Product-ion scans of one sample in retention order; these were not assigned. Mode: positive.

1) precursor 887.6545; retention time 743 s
(328.1540,3) (392.1852,4) (459.2184,4) (497.3382,4) (531.2405,4) (532.2573,4) (549.2531,5) (550.2487,4) (591.2683,4) (608.2613,5) (609.2706,8) (610.2685,3) (611.2800,4) (663.4141,7) (665.4557,4) (775.5325,19) (776.5354,11) (827.5471,4) (828.5573,4) (884.7023,5) (885.5542,9) (887.6566,100)

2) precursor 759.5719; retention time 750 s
(137.1042,8) (157.1140,7) (223.8130,8) (231.1619,7) (236.1452,6) (237.1536,8) (291.8577,8) (317.2089,7) (391.8184,8) (393.2527,7) (417.7519,7) (459.2964,8) (474.3760,7) (475.2258,6) (505.3820,8) (586.9034,7) (644.4104,8) (647.4539,26) (672.4996,7) (757.5458,15) (757.6608,7) (759.5739,100)

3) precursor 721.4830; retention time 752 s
(143.1255,12) (203.0704,10) (211.0973,11) (221.0822,19) (222.0814,11) (249.0739,14) (258.1466,10) (265.0708,22) (267.0866,42) (277.1418,14) (341.1588,10) (372.2115,10) (378.2946,21) (380.3160,18) (421.1440,11) (605.3895,14) (607.3428,15) (609.3646,12) (661.4710,11) (719.4701,83) (719.6291,57) (721.4877,100)

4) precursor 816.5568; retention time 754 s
(231.1021,18) (259.0982,24) (277.1075,22) (283.1169,22) (287.0970,15) (305.0992,29) (305.1474,14) (306.1030,14) (323.1127,48) (334.1548,13) (445.2514,14) (482.2804,15) (535.2585,17) (550.4116,14) (706.5274,16) (707.5201,27) (753.5438,13) (759.5045,21) (760.5089,18) (813.5657,38) (814.5541,31) (816.5588,100)

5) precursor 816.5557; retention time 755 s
(213.0908,11) (259.1007,28) (277.1057,13) (287.0930,12) (305.1010,28) (305.1709,11) (306.1404,14) (323.1145,56) (362.1594,19) (539.2673,17) (647.3697,16) (699.4750,19) (704.4371,11) (706.5275,12) (707.3926,11) (707.5256,12) (756.5427,18) (759.5002,36) (760.4969,15) (813.5629,28) (814.5538,28) (816.5594,100)

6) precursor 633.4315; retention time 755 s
(189.0921,5) (255.2311,7) (264.2711,9) (376.3716,6) (409.1866,10) (410.1911,4) (465.2299,5) (521.3079,26) (522.3024,7) (523.3251,7) (630.4740,6) (631.4435,12) (631.5356,5) (631.6043,5) (633.4339,100)

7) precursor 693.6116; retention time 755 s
(55.9707,7) (116.0734,9) (123.0789,7) (247.0892,5) (265.2489,5) (282.2797,8) (302.2115,6) (350.2798,14) (352.2838,34) (380.3164,38) (381.3171,18) (408.2852,8) (411.3531,10) (439.3885,18) (465.1061,7) (671.4025,5) (690.0801,8) (690.5052,10) (691.4476,11) (691.5534,7) (691.6746,8) (693.6149,100)

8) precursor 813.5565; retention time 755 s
(231.0980,27) (241.0820,24) (259.0962,37) (270.1493,30) (272.1667,30) (277.1084,33) (305.1014,53) (323.1143,59) (362.1595,76) (418.2595,24) (482.2722,33) (594.3977,35) (644.4243,30) (704.4237,31) (706.5249,79) (737.5199,24) (756.5388,32) (757.5432,27) (759.4995,31) (810.5218,35) (810.6163,33) (813.5580,100)

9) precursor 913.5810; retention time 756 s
(146.1151,5) (227.1398,6) (267.0999,8) (279.0821,7) (303.1770,7) (339.3261,7) (489.3100,9) (521.2476,8) (565.2388,15) (566.2440,16) (579.2618,10) (580.2752,8) (607.2589,12) (608.2560,8) (637.2761,5) (639.2671,9) (657.3491,6) (799.5766,5) (909.6899,11) (910.7462,8) (911.7227,8) (913.5820,100)

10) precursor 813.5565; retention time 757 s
(231.1040,27) (259.0987,30) (287.0912,24) (288.1601,25) (293.1727,87) (294.1850,26) (305.0984,50) (306.1324,25) (323.1158,100) (334.1695,29) (362.1598,57) (380.1744,25) (587.3594,24) (594.3970,32) (644.4089,40) (704.4283,33) (706.5329,57) (754.5193,26) (756.5339,64) (758.5289,31) (759.5161,26) (813.5660,97)

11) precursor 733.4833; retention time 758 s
(178.0951,5) (207.1321,4) (235.0967,9) (236.1486,7) (279.0872,8) (449.2170,5) (474.3820,9) (475.3914,8) (499.3896,5) (548.3123,5) (561.3393,7) (562.3523,4) (563.3526,5) (565.3005,5) (618.3979,4) (621.3593,27) (622.3657,9) (623.3801,7) (673.4706,8) (675.4664,6) (730.5262,6) (733.4866,100)

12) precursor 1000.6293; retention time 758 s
(136.1021,8) (223.1614,7) (284.9988,6) (370.1951,5) (398.1941,10) (404.2022,13) (409.1793,10) (426.1967,5) (444.1999,7) (459.2578,6) (469.3319,8) (543.2827,7) (584.9429,7) (829.5098,8) (886.5549,8) (940.6102,11) (941.6170,10) (996.6545,7) (997.6809,8) (998.2342,8) (998.7027,11) (1000.6324,100)

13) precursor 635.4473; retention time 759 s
(264.2686,3) (335.1130,3) (409.1826,9) (410.1891,2) (411.1976,5) (448.2427,2) (450.2472,3) (465.2497,3) (467.2601,2) (521.3099,7) (522.3118,5) (523.3211,18) (524.3306,8) (525.3293,3) (578.3575,3) (579.4042,2) (579.4678,2) (591.4334,2) (632.4444,3) (633.4365,34) (633.8785,2) (635.4491,100)

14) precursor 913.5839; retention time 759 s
(313.2687,3) (372.1799,3) (400.1763,4) (401.1779,4) (418.1862,6) (419.1894,2) (495.3014,2) (503.2413,3) (579.2544,6) (581.2714,3) (607.2579,5) (632.3362,2) (657.3474,8) (658.3489,3) (659.3651,4) (660.3704,4) (751.5356,3) (833.6152,3) (854.5822,6) (855.5929,4) (855.6100,5) (913.5855,100)

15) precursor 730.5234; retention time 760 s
(207.1020,39) (215.0665,16) (217.0850,18) (233.0820,17) (235.0979,40) (237.0709,13) (251.0936,28) (261.0753,19) (279.0862,100) (297.0983,46) (311.2549,13) (353.1613,27) (449.2166,15) (561.3411,32) (618.3956,16) (621.3603,43) (622.3644,16) (673.4616,81) (674.4663,34) (727.5372,16) (728.5034,31) (730.5226,87)

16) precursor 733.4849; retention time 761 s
(189.0901,3) (207.1028,7) (233.0816,6) (235.0976,7) (251.0938,3) (261.0770,6) (279.0871,32) (280.0906,8) (297.0994,14) (449.2168,4) (505.2773,5) (561.3405,16) (562.3424,4) (618.4018,3) (621.3613,13) (622.3667,5) (673.4663,23) (674.4669,16) (675.4707,4) (730.5243,8) (731.5262,5) (733.4879,100)

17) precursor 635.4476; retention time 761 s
(264.2718,2) (302.3123,3) (353.2379,5) (393.1983,2) (409.1853,7) (411.1960,2) (465.2425,4) (467.2518,2) (477.3223,3) (521.3055,7) (522.3088,3) (523.3223,19) (524.3315,4) (579.3845,2) (619.6167,2) (632.3345,3) (632.4277,2) (632.6118,4) (633.2505,2) (633.3073,3) (633.4365,41) (635.4500,100)

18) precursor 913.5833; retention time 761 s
(332.1912,4) (344.1895,3) (360.1819,4) (372.1757,3) (400.1786,8) (418.1875,8) (503.2408,4) (552.2709,4) (565.2523,4) (579.2590,3) (639.2848,5) (657.3415,6) (659.3585,4) (660.3784,3) (854.5748,12) (855.5884,9) (856.5745,5) (856.6097,6) (885.5485,3) (911.6000,5) (911.7314,4) (913.5880,100)

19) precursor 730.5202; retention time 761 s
(205.0872,10) (207.1016,34) (217.0878,16) (233.0828,18) (235.0970,28) (251.0900,22) (261.0765,15) (279.0865,100) (280.0912,12) (297.0977,35) (305.1721,11) (353.1579,13) (561.3387,37) (562.3493,15) (617.4073,14) (618.4027,22) (621.3593,32) (673.4660,69) (674.4712,22) (727.5234,13) (728.5112,11) (730.5227,77)

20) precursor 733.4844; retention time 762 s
(189.0914,5) (205.0854,3) (207.1008,6) (217.0867,4) (233.0795,6) (235.0958,7) (251.0924,5) (261.0767,4) (279.0874,22) (280.0922,5) (297.0989,10) (449.2172,4) (561.3390,8) (617.3981,3) (621.3583,6) (622.3639,3) (673.4663,15) (674.4669,7) (675.4768,3) (730.5206,9) (731.5288,7) (733.4885,100)

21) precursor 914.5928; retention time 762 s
(326.1719,6) (332.1833,5) (360.1828,6) (372.1775,7) (378.1911,7) (418.1868,11) (419.1922,5) (503.2349,6) (565.2405,8) (579.2635,5) (580.2655,5) (581.2711,5) (607.2474,8) (639.2764,5) (742.4497,5) (804.4852,6) (854.5780,7) (855.5806,9) (856.5924,7) (885.5614,5) (911.6353,6) (914.5947,100)

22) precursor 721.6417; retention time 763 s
(116.0710,8) (191.1248,6) (236.1405,6) (246.1031,7) (291.2186,6) (322.2342,6) (337.3342,7) (351.2871,6) (352.2895,11) (378.2980,6) (380.3195,28) (381.3171,11) (392.4279,6) (439.3913,18) (452.3318,6) (593.4149,8) (666.5356,7) (718.8259,9) (719.4232,7) (719.4852,15) (719.6298,25) (721.6462,100)

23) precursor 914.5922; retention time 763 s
(314.1754,9) (342.1708,6) (360.1787,6) (361.1846,8) (372.1852,13) (378.1886,12) (382.1652,6) (400.1711,8) (418.1875,13) (503.2446,6) (565.2445,7) (579.2624,15) (580.2637,10) (607.2543,14) (639.2809,14) (743.4424,8) (751.5468,6) (854.5721,16) (855.5783,10) (856.5820,9) (911.5983,7) (914.5941,100)

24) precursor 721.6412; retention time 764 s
(116.0697,6) (200.0941,5) (306.2838,5) (350.2699,5) (352.2855,5) (353.2839,5) (378.3022,6) (379.3043,4) (380.3156,42) (381.3204,14) (439.3824,7) (466.2766,6) (495.2928,7) (522.3741,5) (553.3932,6) (651.4745,5) (666.5383,5) (718.5056,11) (718.7342,6) (719.5000,9) (719.6257,14) (721.6462,100)

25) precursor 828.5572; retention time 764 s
(118.1241,11) (288.1609,9) (306.1728,12) (312.1591,7) (334.1609,16) (346.1666,8) (352.1732,8) (374.1621,16) (435.1799,8) (656.4146,15) (657.4068,9) (659.4322,8) (712.4758,7) (717.4274,8) (718.4420,17) (768.5413,16) (769.5620,9) (770.5501,11) (825.5661,12) (825.6100,12) (826.6160,12) (828.5564,100)

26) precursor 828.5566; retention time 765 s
(122.0956,6) (277.1130,5) (288.1605,7) (295.1173,7) (306.1646,6) (316.1562,6) (328.1549,9) (334.1674,17) (335.1731,5) (346.1700,5) (374.1601,21) (544.2916,5) (546.3146,5) (656.4140,9) (657.4169,5) (716.4388,7) (718.4503,6) (768.5356,14) (769.5496,5) (770.5466,9) (825.6024,7) (828.5568,100)

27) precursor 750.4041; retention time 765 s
(240.1026,2) (334.1724,2) (340.2136,2) (361.3188,2) (363.2570,2) (392.2068,2) (406.3336,3) (671.4557,2) (687.4709,3) (688.4973,3) (693.3438,6) (694.3560,2) (709.3800,100) (710.3847,43) (711.3782,51) (712.3799,21) (713.3810,4) (747.4951,6) (747.6565,9) (747.8932,2) (748.5320,13) (748.6700,4)

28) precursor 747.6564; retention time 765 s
(251.0905,2) (406.3314,6) (465.4007,2) (563.3694,2) (632.4247,3) (654.3126,4) (693.3461,4) (695.3571,2) (709.3778,100) (710.3814,41) (711.3792,30) (712.3796,7) (744.5586,2) (745.5625,3) (747.6588,6)

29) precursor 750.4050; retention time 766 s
(223.0991,3) (251.0929,2) (380.3188,3) (406.3288,3) (465.4048,2) (495.2904,2) (693.3450,5) (694.3488,2) (695.3468,4) (709.3792,100) (710.3839,53) (711.3801,60) (712.3821,26) (713.3846,6) (747.5034,3) (747.6634,5) (748.5136,2) (748.6639,3)

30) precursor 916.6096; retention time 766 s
(303.1210,7) (314.1802,10) (321.1335,13) (332.1841,11) (333.1817,8) (342.1668,7) (359.1975,7) (360.1778,17) (378.1910,18) (400.1738,12) (418.1848,7) (579.2620,19) (580.2570,11) (607.2599,8) (639.2798,11) (854.5635,11) (856.5895,19) (857.5963,8) (912.6340,8) (913.6091,12) (914.5954,61) (916.6100,100)

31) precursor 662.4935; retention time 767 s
(147.1216,6) (224.0608,6) (308.1762,7) (336.1674,9) (337.1644,12) (402.2563,10) (420.3077,10) (421.3151,6) (438.2493,8) (439.2531,4) (448.2978,9) (466.3229,6) (495.2703,4) (550.3724,25) (551.3734,7) (659.4792,6) (660.2492,5) (660.4799,11) (660.6500,4) (662.4960,100)

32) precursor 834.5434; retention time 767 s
(231.0993,13) (249.1076,21) (259.0971,16) (277.1084,16) (288.1636,9) (295.1184,47) (296.1221,10) (334.1636,17) (335.1628,8) (493.3970,9) (602.3744,9) (658.4264,20) (661.3815,15) (713.4908,11) (721.4349,9) (771.5532,11) (773.5131,10) (774.5214,11) (830.5741,57) (831.5771,100) (832.5825,44) (834.5419,53)

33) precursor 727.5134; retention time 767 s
(215.0656,25) (246.1485,25) (251.0926,29) (261.0713,23) (279.0892,68) (289.1459,21) (294.1329,77) (297.0970,47) (321.1975,19) (391.2858,35) (447.2798,18) (477.3166,74) (478.3126,17) (515.3837,20) (539.3488,19) (553.3738,17) (651.4783,33) (652.4794,20) (686.4257,19) (723.6574,42) (724.6580,41) (727.5168,100)

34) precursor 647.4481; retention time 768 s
(149.0573,2) (165.0539,4) (190.1204,2) (193.0479,3) (211.0612,7) (226.1252,2) (229.0690,4) (276.1606,2) (286.1441,5) (304.1484,2) (318.1744,2) (322.1679,3) (363.1757,2) (379.2361,2) (423.1990,6) (461.2477,2) (475.3015,2) (535.3227,21) (536.3237,8) (537.3248,2) (587.4282,3) (647.4488,100)

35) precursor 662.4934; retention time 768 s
(177.1224,8) (199.0593,8) (279.1480,9) (308.1933,7) (310.2014,8) (311.2906,8) (337.1639,9) (383.3596,8) (420.2341,5) (420.3080,24) (421.2880,6) (426.2523,6) (438.2461,7) (448.3041,6) (449.2964,5) (550.3705,21) (551.3214,9) (551.3881,10) (552.3640,6) (659.4710,9) (660.4752,24) (662.4947,100)

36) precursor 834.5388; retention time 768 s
(231.1024,12) (249.1121,13) (259.0941,17) (277.1079,24) (278.1094,6) (288.1601,7) (295.1160,32) (296.1218,7) (306.1717,6) (334.1637,19) (335.1699,8) (659.4311,7) (720.4710,8) (770.5523,10) (771.5577,10) (773.5093,10) (774.5540,7) (830.5706,45) (831.5791,100) (832.5785,32) (832.6611,8) (834.5414,62)

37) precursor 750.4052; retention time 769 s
(693.3436,3) (694.3502,2) (709.3812,100) (710.3837,44) (711.3815,47) (712.3815,18) (713.3895,4) (747.6539,2)

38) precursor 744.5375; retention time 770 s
(118.1232,2) (122.0976,3) (123.0933,2) (207.1368,3) (234.1458,3) (280.1459,3) (308.1567,3) (406.3324,5) (505.1895,3) (520.2878,3) (630.4032,3) (631.3956,4) (632.4127,11) (633.4131,5) (653.3101,3) (693.3487,13) (709.3794,100) (710.3788,3) (741.6260,4) (742.5248,16) (742.6151,3) (744.5385,27)

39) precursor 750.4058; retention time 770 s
(693.3508,3) (695.3505,2) (709.3840,100) (710.3864,44) (711.3832,49) (712.3846,17) (713.3880,3)

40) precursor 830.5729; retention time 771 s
(270.1499,5) (277.1079,8) (288.1645,6) (295.1163,13) (306.1683,7) (316.1561,5) (334.1660,20) (335.1750,5) (352.1789,6) (599.4200,4) (658.4330,11) (659.4326,4) (692.5461,5) (710.5341,7) (718.4435,4) (768.5386,4) (770.5543,12) (771.5540,7) (772.5591,6) (773.5219,5) (828.5622,38) (830.5762,100)

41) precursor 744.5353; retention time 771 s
(122.0949,6) (177.0892,3) (205.0843,7) (223.0952,4) (233.0842,7) (251.0931,32) (252.0951,5) (269.1012,6) (406.3314,4) (518.2703,4) (575.3531,7) (576.3605,5) (630.3963,6) (631.4084,5) (632.4117,9) (633.4206,4) (635.3778,5) (687.4783,9) (693.3525,7) (709.3810,100) (742.5241,27) (744.5387,43)

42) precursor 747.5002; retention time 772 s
(251.0915,8) (687.4792,2) (693.3500,4) (709.3828,100) (710.3844,32) (711.3815,26) (744.5369,2) (747.5032,22)

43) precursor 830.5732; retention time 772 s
(260.1615,5) (277.1058,7) (288.1611,4) (289.1613,4) (295.1182,8) (305.1741,4) (306.1757,5) (316.1536,5) (332.1539,3) (334.1660,14) (352.1769,4) (538.3776,3) (598.4126,4) (710.5244,5) (718.4503,5) (719.4493,5) (768.5468,4) (769.5447,5) (770.5513,14) (771.5545,5) (828.5585,13) (830.5759,100)

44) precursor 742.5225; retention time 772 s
(205.0848,25) (207.0993,6) (223.0951,11) (233.0836,12) (251.0915,100) (252.0952,7) (269.1029,14) (308.1526,6) (381.2245,15) (463.2285,10) (553.3694,8) (575.3533,19) (576.3576,7) (630.3989,19) (631.4029,9) (632.4106,16) (635.3776,16) (665.4890,9) (684.5197,8) (687.4789,24) (738.6187,7) (742.5245,95)

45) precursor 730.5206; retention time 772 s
(251.0858,11) (266.1358,10) (276.1189,17) (279.0866,13) (279.1548,12) (294.1342,52) (295.1368,21) (333.2065,9) (346.3263,10) (391.2830,38) (392.2880,16) (417.2973,18) (477.3187,43) (478.3192,15) (479.3261,13) (726.9057,10) (727.5155,14) (727.5908,9) (728.0187,13) (728.5019,14) (728.6321,9) (730.5284,100)

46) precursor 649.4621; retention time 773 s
(149.0591,5) (167.0686,5) (177.0560,2) (195.0644,9) (213.0765,20) (293.0655,2) (305.1706,4) (347.1789,6) (365.1922,5) (423.1971,8) (441.2971,3) (442.2948,2) (477.3186,8) (478.3237,5) (535.3228,12) (536.3224,7) (537.3410,10) (538.3383,5) (589.4424,8) (590.4508,4) (647.4513,83) (649.4655,100)

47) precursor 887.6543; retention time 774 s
(235.0970,2) (487.2556,2) (548.2728,2) (551.2758,2) (591.2586,4) (591.4885,2) (604.8452,2) (608.2661,4) (609.2681,6) (609.3535,2) (610.2700,3) (663.4083,4) (664.4293,2) (678.4478,2) (712.3780,2) (720.4828,2) (775.5353,9) (776.5456,8) (828.6014,2) (885.3356,2) (885.6705,2) (887.6560,100)

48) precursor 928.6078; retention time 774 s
(233.1749,7) (243.1761,8) (288.1924,10) (302.2030,8) (308.1598,9) (321.1794,9) (372.1825,17) (390.1963,19) (513.6952,7) (534.1476,9) (565.2441,8) (654.3240,8) (697.4560,7) (808.5779,8) (809.5886,9) (868.5844,9) (869.5882,21) (870.6307,8) (872.5677,8) (925.6509,9) (926.6333,7) (928.6099,100)

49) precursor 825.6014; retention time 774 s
(226.1693,21) (270.1521,30) (286.1400,28) (289.1600,23) (307.1773,28) (316.1577,52) (332.1486,43) (334.1638,97) (352.1755,26) (374.1537,39) (391.2786,22) (524.3354,24) (657.4251,23) (658.4312,44) (718.4436,27) (768.5381,32) (769.5469,31) (770.5505,100) (822.7171,41) (823.5388,33) (823.7245,37) (825.5952,55)

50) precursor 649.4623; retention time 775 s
(139.0745,7) (149.0570,5) (167.0684,7) (177.0554,5) (195.0635,6) (213.0767,23) (214.0770,5) (305.1703,5) (347.1774,6) (365.1923,10) (423.1984,11) (424.2097,4) (425.2162,5) (477.3192,15) (478.3260,8) (535.3255,13) (536.3237,9) (537.3405,15) (589.4451,15) (590.4473,11) (647.4518,91) (649.4645,100)

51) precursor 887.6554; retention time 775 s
(146.1102,2) (176.1449,2) (307.0828,3) (332.1570,2) (353.7198,2) (515.3511,2) (576.2609,3) (591.2644,8) (592.2646,3) (608.2672,3) (609.2710,5) (610.2704,2) (663.4009,2) (711.3926,3) (775.5264,18) (776.5322,3) (777.5414,3) (841.8215,3) (853.5819,3) (885.5399,2) (885.7094,3) (887.6585,100)

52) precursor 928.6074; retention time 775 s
(186.1227,4) (280.1680,4) (295.1931,4) (308.1645,7) (321.1845,5) (326.1776,15) (328.1833,10) (344.1865,10) (345.1904,5) (372.1790,14) (373.1834,5) (390.1895,16) (391.1908,5) (558.0398,4) (607.2397,4) (696.4418,5) (808.5565,5) (809.5829,4) (868.5916,11) (869.6108,15) (926.6469,4) (928.6149,100)

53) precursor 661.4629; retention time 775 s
(161.0968,4) (177.0986,4) (205.0832,8) (215.0680,4) (251.0871,4) (269.1032,15) (297.2004,4) (308.1582,4) (352.2551,6) (377.2068,6) (437.2215,6) (477.3188,4) (478.3225,4) (489.3325,9) (549.3427,7) (658.2985,6) (658.4974,10) (659.4654,14) (659.4941,14) (661.4625,100)

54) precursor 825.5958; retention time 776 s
(233.0750,31) (242.1512,44) (286.1461,39) (332.1498,41) (334.1706,47) (343.2036,31) (356.1502,38) (371.2013,37) (374.1618,39) (389.2082,35) (477.3187,82) (478.3217,57) (486.2862,63) (486.3448,91) (573.3825,31) (598.4049,31) (657.4041,34) (658.4414,33) (770.5627,63) (771.5454,39) (823.5460,72) (825.5933,100)

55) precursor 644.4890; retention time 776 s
(193.0510,40) (211.0592,53) (213.0749,28) (291.1152,23) (343.2158,13) (347.1764,15) (348.1796,13) (349.1303,15) (365.1841,13) (391.2850,16) (392.2841,26) (405.1953,13) (423.2013,46) (441.2924,41) (475.3027,22) (477.3196,13) (535.3275,100) (536.3270,28) (587.4247,17) (589.4440,13) (591.3906,14) (644.4849,41)

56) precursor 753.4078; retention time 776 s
(693.3483,5) (694.3516,3) (695.3481,3) (709.3801,100) (710.3834,73) (711.3798,91) (712.3819,34) (713.3835,7) (749.5044,3)

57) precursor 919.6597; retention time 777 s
(113.0621,8) (193.1355,9) (319.1549,12) (321.1669,24) (322.1629,11) (326.1736,10) (360.1750,10) (462.2868,8) (521.2621,7) (579.2712,10) (599.5090,9) (608.2569,10) (617.4473,7) (637.4053,11) (639.4229,22) (855.5929,9) (915.6118,18) (916.6146,12) (917.1678,7) (917.5758,32) (917.7542,8) (919.6590,100)

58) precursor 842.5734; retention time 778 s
(252.1674,4) (272.1692,6) (300.1588,7) (318.1715,5) (319.1779,7) (328.1534,10) (346.1647,19) (364.1770,15) (610.4075,5) (629.4574,4) (670.4228,8) (671.4284,5) (704.6245,4) (724.5513,4) (730.4478,5) (734.4476,7) (782.5541,12) (783.5600,10) (784.5574,4) (839.5972,5) (840.6149,10) (842.5775,100)

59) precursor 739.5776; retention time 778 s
(216.1386,24) (234.1527,26) (244.1361,35) (251.0909,51) (260.1279,35) (262.1411,51) (269.1010,44) (280.1490,27) (306.1329,47) (308.1479,100) (309.1497,32) (361.2356,27) (400.2440,29) (489.3200,28) (570.3720,39) (572.3908,70) (573.3891,26) (575.4260,46) (630.3974,43) (632.4105,78) (684.5167,52) (737.5968,38)

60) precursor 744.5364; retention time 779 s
(205.0857,9) (233.0820,14) (244.1332,7) (251.0924,84) (252.0949,9) (262.1447,8) (269.1039,15) (290.1394,7) (308.1512,19) (406.3317,9) (460.2674,6) (572.3929,17) (575.3513,9) (632.4136,13) (633.4156,6) (635.3746,7) (684.5164,20) (685.5158,10) (687.4772,12) (709.3820,61) (742.5204,15) (744.5381,100)

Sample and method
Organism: Cyanobacteria
Acquired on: maXis
Preparation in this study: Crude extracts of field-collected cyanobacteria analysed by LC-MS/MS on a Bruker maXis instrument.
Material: field-collected marine cyanobacteria crude extract
Method: maXis LC-MS/MS
Project: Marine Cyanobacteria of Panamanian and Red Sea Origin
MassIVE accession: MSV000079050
